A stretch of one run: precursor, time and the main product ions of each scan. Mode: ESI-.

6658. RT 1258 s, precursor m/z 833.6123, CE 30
m/z 773.6459 : 100; 168.0430 : 98; 78.9590 : 97; 772.6412 : 39; 169.0465 : 16; 281.2485 : 10; 282.2513 : 7; 283.2657 : 6; 170.0479 : 5; 85.9656 : 4; 771.6307 : 4; 80.9634 : 3.

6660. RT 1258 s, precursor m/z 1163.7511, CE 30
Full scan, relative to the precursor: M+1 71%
m/z 152.9960 : 100; 78.9589 : 35; 255.2324 : 29; 281.2499 : 24; 279.2329 : 11; 1064.8390 : 10; 1121.8336 : 10; 885.6414 : 8; 289.7083 : 8; 203.8996 : 8; 147.9821 : 7; 116.0145 : 7; 170.1227 : 7; 55.0854 : 6.

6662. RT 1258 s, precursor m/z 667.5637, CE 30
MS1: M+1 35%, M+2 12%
m/z 61.9880 : 100; 91.8099 : 7; 131.6947 : 3.

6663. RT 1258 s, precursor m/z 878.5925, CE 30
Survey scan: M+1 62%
m/z 387.1826 : 100; 175.1242 : 96; 107.9214 : 85; 67.0850 : 82; 59.0651 : 76.

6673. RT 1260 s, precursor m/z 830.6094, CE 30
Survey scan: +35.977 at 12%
m/z 771.6378 : 100; 168.0429 : 82; 78.9589 : 67; 279.2337 : 21; 329.2480 : 13; 283.2650 : 5; 830.6022 : 4.

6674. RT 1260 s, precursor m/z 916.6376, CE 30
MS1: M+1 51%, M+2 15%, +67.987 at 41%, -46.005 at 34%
m/z 61.9880 : 100; 129.9758 : 46; 754.2051 : 8; 447.0285 : 8; 100.0631 : 7; 57.0591 : 6.

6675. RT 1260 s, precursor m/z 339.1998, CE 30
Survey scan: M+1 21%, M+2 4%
m/z 339.1995 : 100; 183.0122 : 7; 266.9676 : 1; 163.9973 : 1.

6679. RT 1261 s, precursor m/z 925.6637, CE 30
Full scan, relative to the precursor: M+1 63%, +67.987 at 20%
m/z 112.9856 : 100; 797.6442 : 7; 715.8306 : 6; 488.8950 : 5; 220.8464 : 5; 168.0438 : 5; 392.1573 : 5; 61.9878 : 4.

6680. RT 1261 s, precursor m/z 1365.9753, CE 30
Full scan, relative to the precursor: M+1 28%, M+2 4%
m/z 199.8476 : 100; 1325.7484 : 98; 186.1975 : 90; 650.2120 : 89; 319.3223 : 88; 174.8505 : 85; 396.7017 : 84; 70.9877 : 74; 53.9076 : 65.

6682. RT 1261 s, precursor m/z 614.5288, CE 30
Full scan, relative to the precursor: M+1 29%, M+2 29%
m/z 279.1423 : 100; 382.0309 : 99; 468.1637 : 96; 125.0297 : 83.

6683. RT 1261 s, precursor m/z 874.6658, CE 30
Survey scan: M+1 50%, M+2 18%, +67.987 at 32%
m/z 61.9880 : 100; 797.6480 : 6; 329.2457 : 6; 406.4462 : 4; 302.2685 : 4; 205.9142 : 4.

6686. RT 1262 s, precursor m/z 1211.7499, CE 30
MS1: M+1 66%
m/z 152.9960 : 100; 281.2483 : 28; 279.2339 : 25; 787.0832 : 21; 190.2120 : 20; 95.9035 : 17; 51.0019 : 17; 78.9587 : 15; 57.9582 : 15.

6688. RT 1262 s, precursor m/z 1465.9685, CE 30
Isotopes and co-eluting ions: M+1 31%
m/z 388.3998 : 100; 404.1485 : 96; 1136.7753 : 93; 243.9408 : 89; 224.9661 : 82; 130.0845 : 77; 102.9373 : 70.

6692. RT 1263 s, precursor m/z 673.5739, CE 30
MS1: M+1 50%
m/z 61.9880 : 100; 589.0403 : 4; 97.1243 : 4; 447.9719 : 3.

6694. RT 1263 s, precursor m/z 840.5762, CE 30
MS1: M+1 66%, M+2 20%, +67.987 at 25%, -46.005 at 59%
m/z 309.2799 : 100; 283.2637 : 29; 772.5876 : 20; 279.2329 : 4; 697.1749 : 3; 632.3817 : 3; 615.5262 : 3; 309.2033 : 3.

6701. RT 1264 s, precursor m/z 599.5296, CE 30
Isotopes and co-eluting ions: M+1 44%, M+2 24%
m/z 61.9880 : 100; 528.3131 : 33; 312.7375 : 27; 356.9597 : 26; 333.9789 : 26.

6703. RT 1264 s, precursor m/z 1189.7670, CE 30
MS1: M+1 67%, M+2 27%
m/z 152.9957 : 100; 78.9589 : 28; 279.2323 : 28; 283.2641 : 18; 281.2482 : 17; 433.2363 : 10; 171.0066 : 3.

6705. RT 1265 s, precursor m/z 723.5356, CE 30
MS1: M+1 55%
m/z 115.9206 : 100; 158.9754 : 32.

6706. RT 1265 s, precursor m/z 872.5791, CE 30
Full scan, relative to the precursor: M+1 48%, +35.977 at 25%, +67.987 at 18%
m/z 329.2490 : 100; 78.9589 : 70; 804.5884 : 56; 295.3042 : 19; 168.0434 : 18; 599.3370 : 18; 319.7177 : 17; 108.8710 : 15; 206.0211 : 15; 144.8304 : 14; 61.9737 : 12; 61.9881 : 12.

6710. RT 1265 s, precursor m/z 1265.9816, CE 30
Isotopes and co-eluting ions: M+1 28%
m/z 495.3240 : 100; 761.0486 : 88; 872.4330 : 87; 400.0951 : 76; 59.9308 : 66; 53.0170 : 59.

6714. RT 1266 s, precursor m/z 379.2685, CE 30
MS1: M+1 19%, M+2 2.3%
m/z 311.1693 : 100; 278.8510 : 17; 355.1275 : 16; 132.8763 : 13.

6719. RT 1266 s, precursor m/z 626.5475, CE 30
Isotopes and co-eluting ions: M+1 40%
m/z 61.9880 : 100.

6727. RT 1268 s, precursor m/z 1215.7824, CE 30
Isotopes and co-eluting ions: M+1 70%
m/z 152.9957 : 100; 279.2331 : 36; 78.9587 : 28; 309.2797 : 17; 281.2482 : 7; 1078.7017 : 6; 262.7854 : 5; 433.2362 : 5; 434.3177 : 5; 235.2970 : 5; 743.2081 : 5; 161.2033 : 4; 76.9062 : 4; 138.9791 : 4; 83.0105 : 4; 52.9871 : 4.

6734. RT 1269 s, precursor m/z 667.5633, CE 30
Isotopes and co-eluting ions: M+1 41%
m/z 61.9880 : 100.

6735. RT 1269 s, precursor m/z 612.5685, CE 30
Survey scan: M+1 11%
m/z 566.5568 : 100; 562.1548 : 90; 577.2747 : 77; 402.8640 : 68; 121.1033 : 64; 283.0485 : 63; 405.2051 : 63; 253.0349 : 61; 231.0613 : 61; 74.9302 : 51.

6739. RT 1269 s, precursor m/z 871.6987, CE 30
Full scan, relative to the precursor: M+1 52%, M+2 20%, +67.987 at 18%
m/z 61.9880 : 100; 78.9589 : 76; 168.0430 : 72; 811.6729 : 70; 747.9448 : 7; 680.1616 : 6; 378.4055 : 6; 782.2031 : 5; 274.8235 : 5; 161.9199 : 5; 118.0700 : 5; 81.9493 : 4.

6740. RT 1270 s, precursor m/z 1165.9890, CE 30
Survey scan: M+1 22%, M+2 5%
m/z 531.2502 : 100; 407.3590 : 94; 322.0078 : 91; 541.0949 : 90; 249.2084 : 84; 363.7409 : 81.

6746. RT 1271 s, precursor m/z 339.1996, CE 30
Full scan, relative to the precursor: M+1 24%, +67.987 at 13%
m/z 339.1998 : 100; 183.0124 : 7; 128.1377 : 1; 113.0406 : 1; 61.9882 : 1.

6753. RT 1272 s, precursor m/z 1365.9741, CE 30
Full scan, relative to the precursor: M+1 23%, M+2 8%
m/z 610.0724 : 100; 658.9699 : 97; 868.6608 : 95; 866.3867 : 93; 530.3359 : 92; 513.4461 : 91; 655.6750 : 85.

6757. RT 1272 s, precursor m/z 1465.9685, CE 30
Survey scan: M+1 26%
m/z 91.8061 : 100; 218.6806 : 75; 262.8779 : 66; 334.2784 : 66; 199.5324 : 65; 355.0939 : 61; 61.4478 : 49.

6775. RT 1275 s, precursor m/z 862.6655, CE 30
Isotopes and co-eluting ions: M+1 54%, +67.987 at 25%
m/z 61.9880 : 100; 785.6487 : 16; 168.0430 : 11; 78.9589 : 10.

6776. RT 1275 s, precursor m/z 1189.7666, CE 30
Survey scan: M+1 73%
m/z 152.9958 : 100; 279.2332 : 41; 78.9589 : 38; 283.2649 : 37; 433.2354 : 11; 281.2510 : 10; 500.8171 : 9; 146.9859 : 9; 326.0566 : 9; 504.4816 : 8; 587.2535 : 8; 521.1382 : 8; 323.3654 : 8; 736.8877 : 8; 428.0772 : 8; 516.0818 : 8; 96.9694 : 7.

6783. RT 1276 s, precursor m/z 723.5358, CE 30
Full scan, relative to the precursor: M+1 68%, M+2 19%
m/z 115.9206 : 100; 158.9752 : 44; 189.1601 : 4; 350.9304 : 4; 131.0296 : 4; 400.9031 : 4; 136.1224 : 4; 68.0231 : 3; 132.9509 : 3.

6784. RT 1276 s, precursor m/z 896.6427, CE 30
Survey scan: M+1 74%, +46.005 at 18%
m/z 112.9856 : 100; 367.3582 : 13; 61.9881 : 11; 181.7331 : 6; 249.5591 : 6; 96.8050 : 6; 71.1411 : 5; 84.5404 : 5; 63.6186 : 5; 71.5113 : 5; 106.3860 : 5; 54.5516 : 5; 52.1345 : 4.

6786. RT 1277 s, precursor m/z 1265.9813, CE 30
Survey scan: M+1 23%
m/z 488.0408 : 100; 298.7446 : 82; 292.3336 : 81; 410.7473 : 77; 81.9453 : 73; 93.9777 : 71; 93.8570 : 69; 100.0462 : 67; 52.0127 : 59.

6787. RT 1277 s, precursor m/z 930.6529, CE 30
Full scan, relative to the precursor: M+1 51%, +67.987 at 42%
m/z 61.9880 : 100; 129.9755 : 45; 786.6566 : 7; 78.9590 : 6; 785.6503 : 6; 553.9553 : 5; 680.6610 : 5; 168.0423 : 5; 389.3306 : 5.

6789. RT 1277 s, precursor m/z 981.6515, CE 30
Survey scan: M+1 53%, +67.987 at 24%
m/z 112.9856 : 100; 848.3124 : 7; 507.0139 : 6; 785.6546 : 6; 247.8959 : 6; 635.3384 : 6; 218.1856 : 5; 338.4021 : 5; 477.1016 : 5; 97.8620 : 4; 62.9328 : 4.

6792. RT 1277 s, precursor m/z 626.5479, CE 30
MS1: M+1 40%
m/z 61.9880 : 100.

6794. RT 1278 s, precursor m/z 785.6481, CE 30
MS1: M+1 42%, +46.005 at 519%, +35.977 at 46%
m/z 168.0428 : 100; 78.9589 : 86; 785.6564 : 68; 221.0906 : 11; 77.0116 : 11; 345.0257 : 9; 135.8931 : 9.

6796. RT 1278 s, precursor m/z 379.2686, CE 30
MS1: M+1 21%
m/z 311.1689 : 100; 281.9869 : 14; 333.2651 : 13; 205.8124 : 12; 345.6659 : 12; 155.8995 : 11; 82.0431 : 11; 64.0448 : 8.

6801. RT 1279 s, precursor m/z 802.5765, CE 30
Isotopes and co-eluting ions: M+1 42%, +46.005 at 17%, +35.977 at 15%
m/z 327.2343 : 100; 279.2329 : 36; 750.9486 : 28; 684.5083 : 27; 228.7782 : 25; 683.8602 : 25; 354.3897 : 24; 159.8630 : 23; 352.8430 : 23; 387.8766 : 21; 407.3350 : 21; 68.9428 : 18; 61.0535 : 18.

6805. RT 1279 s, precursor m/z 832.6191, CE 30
m/z 168.0430 : 100; 78.9590 : 88; 772.6424 : 85; 281.2481 : 42; 331.2646 : 37; 771.6392 : 20; 283.2640 : 12; 169.0462 : 4.

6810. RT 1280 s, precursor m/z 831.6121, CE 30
m/z 771.6391 : 100; 168.0429 : 79; 78.9589 : 59; 327.2333 : 4.

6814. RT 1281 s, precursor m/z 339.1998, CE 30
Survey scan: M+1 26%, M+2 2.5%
m/z 339.1997 : 100; 183.0116 : 8; 230.9402 : 1; 102.8971 : 1; 141.0145 : 1.

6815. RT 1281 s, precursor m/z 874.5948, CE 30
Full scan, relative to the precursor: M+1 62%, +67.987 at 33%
m/z 331.2638 : 100; 806.5975 : 15; 61.9879 : 15; 492.3474 : 9; 798.5825 : 8; 281.2490 : 8; 688.5626 : 7; 308.3495 : 7; 599.4820 : 7; 310.9175 : 7; 553.7003 : 7; 140.0115 : 7; 104.0710 : 6; 134.0033 : 6; 55.0868 : 6.

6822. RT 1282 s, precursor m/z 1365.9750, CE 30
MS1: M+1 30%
m/z 1125.7437 : 100; 445.7339 : 95; 572.0844 : 93; 269.0123 : 81; 338.7669 : 78.

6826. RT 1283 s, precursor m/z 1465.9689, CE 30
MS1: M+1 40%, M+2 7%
m/z 1244.4840 : 100; 646.0974 : 94; 257.2475 : 94; 279.2349 : 86; 741.9984 : 85; 123.1210 : 81; 142.9837 : 79.

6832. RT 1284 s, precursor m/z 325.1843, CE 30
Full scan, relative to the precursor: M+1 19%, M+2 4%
m/z 325.1842 : 100; 183.0119 : 7.

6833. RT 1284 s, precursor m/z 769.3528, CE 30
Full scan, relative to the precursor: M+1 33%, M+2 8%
m/z 61.9880 : 100; 279.2331 : 8; 512.5386 : 5; 565.9541 : 5; 194.7724 : 5; 140.0121 : 4; 57.0300 : 3; 59.9988 : 3.

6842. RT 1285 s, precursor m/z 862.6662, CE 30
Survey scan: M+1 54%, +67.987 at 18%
m/z 61.9880 : 100; 785.6487 : 13; 78.9589 : 10; 168.0435 : 7.

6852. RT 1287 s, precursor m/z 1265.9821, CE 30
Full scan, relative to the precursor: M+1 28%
m/z 415.6237 : 100; 375.3039 : 91; 73.7051 : 87; 76.5211 : 85; 88.2173 : 84; 93.5588 : 78.

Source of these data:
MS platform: Thermo Q Exactive Orbitrap
Study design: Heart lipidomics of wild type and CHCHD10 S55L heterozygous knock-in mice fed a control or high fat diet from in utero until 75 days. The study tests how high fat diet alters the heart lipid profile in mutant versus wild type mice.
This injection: method: negative mode; run type: pooled QC; chromatography: Reversed phase; Imtakt Cadenza CD-C18 (150 x 2.1mm, 3um); material: Heart; sample source: Heart
Data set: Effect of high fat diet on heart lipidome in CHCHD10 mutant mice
